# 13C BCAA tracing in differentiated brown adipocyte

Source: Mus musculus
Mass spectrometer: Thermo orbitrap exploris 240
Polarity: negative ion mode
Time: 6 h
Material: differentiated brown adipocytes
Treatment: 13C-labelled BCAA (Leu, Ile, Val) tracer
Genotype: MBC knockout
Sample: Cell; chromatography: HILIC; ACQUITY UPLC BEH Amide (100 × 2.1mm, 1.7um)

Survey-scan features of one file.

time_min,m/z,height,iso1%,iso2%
1.65,369.999,1.5e5,-,-
1.65,485.870,1.4e5,-,-
1.65,365.996,1.4e5,-,-
1.65,364.983,1.1e5,-,-
1.65,382.010,1.1e5,-,-
1.65,381.991,1.0e5,-,-
1.65,341.040,1.0e5,-,-
1.65,363.999,1.0e5,-,-
1.65,147.012,9.6e4,-,-
1.65,123.975,6.8e4,-,-
1.65,416.022,6.3e4,-,-
1.67,133.051,9.2e5,-,-
1.67,401.895,5.0e5,-,-
1.67,321.989,3.4e5,-,-
1.67,249.113,2.6e5,-,-
1.67,323.987,2.4e5,-,-
1.67,717.472,1.8e5,-,-
1.67,379.994,1.4e5,-,-
1.67,296.976,1.1e5,-,-
1.67,630.805,9.6e4,-,-
1.67,247.914,9.4e4,-,-
1.68,202.087,5.5e5,-,-
1.68,188.959,4.9e5,-,-
1.68,188.966,1.3e5,-,-
1.68,188.931,1.2e5,-,-
1.68,144.958,8.4e4,-,-
1.70,101.061,2.5e5,-,-
1.70,288.926,1.8e5,-,-
1.70,84.009,1.7e5,-,-
1.70,325.007,1.6e5,-,-
1.70,323.010,1.6e5,-,-
1.70,113.991,1.2e5,-,-
1.70,327.005,9.6e4,-,-
1.70,169.027,9.1e4,-,-
1.70,384.007,9.1e4,-,-
1.70,157.014,6.5e4,-,-
1.71,163.040,1.7e5,-,-
1.71,377.908,9.9e4,-,-
1.71,718.475,7.5e4,-,-
1.71,484.893,6.3e4,-,-
1.73,202.051,1.7e5,-,-
1.73,352.957,1.2e5,-,-
1.73,221.067,1.0e5,-,-
1.73,167.997,9.5e4,-,-
1.73,168.999,9.3e4,-,-
1.73,356.009,7.7e4,-,-
1.73,132.030,6.5e4,-,-
1.74,193.072,6.4e5,-,-
1.74,225.037,1.5e5,-,-
1.74,198.017,1.5e5,-,-
1.74,354.954,9.6e4,-,-
1.75,257.078,1.4e5,-,-
1.75,254.052,9.1e4,-,-
1.77,175.018,4.5e5,-,-
1.77,179.056,2.7e5,-,-
1.78,109.041,1.4e5,-,-
1.78,211.036,8.9e4,-,-
1.80,99.009,7.5e4,-,-
1.82,163.018,2.5e5,-,-
1.82,91.059,2.1e5,-,-
1.84,149.061,8.9e4,-,-
1.86,278.125,1.2e5,-,-
1.88,306.156,8.3e4,-,-
1.89,179.035,3.3e5,-,-
1.89,217.003,2.5e5,-,-
1.89,99.009,9.0e4,-,-
1.91,247.059,8.9e4,-,-
1.91,298.078,6.6e4,-,-
1.92,119.947,4.4e5,-,-
1.92,203.033,6.4e4,-,-
1.93,253.032,7.5e4,-,-
1.95,232.925,7.1e5,-,-
1.95,143.991,3.6e5,-,-
1.95,134.047,3.1e5,-,-
1.95,270.083,3.1e5,-,-
1.95,240.036,2.8e5,-,-
1.95,359.078,2.3e5,-,-
1.95,351.221,6.9e4,-,-
1.95,309.156,6.6e4,-,-
1.96,116.973,2.6e5,-,-
1.96,118.970,1.1e5,-,-
1.97,243.064,9.1e5,12,34
1.97,165.056,7.7e5,8,37
1.97,332.059,5.2e5,10,32
1.97,223.020,2.6e5,-,-
1.97,169.027,1.9e5,-,-
1.97,142.020,1.5e5,-,-
1.97,257.080,1.4e5,-,-
1.97,113.991,1.0e5,-,-
1.97,285.075,9.9e4,-,-
1.97,226.013,9.5e4,-,-
1.97,180.030,8.1e4,-,-
1.99,183.103,8.6e5,12,-
1.99,292.946,7.2e5,-,-
1.99,171.103,6.8e5,9,-
1.99,270.995,4.5e5,-,-
1.99,177.077,4.0e5,-,-
1.99,256.961,3.8e5,-,-
1.99,309.119,3.7e5,14,-
1.99,310.902,3.2e5,-,-
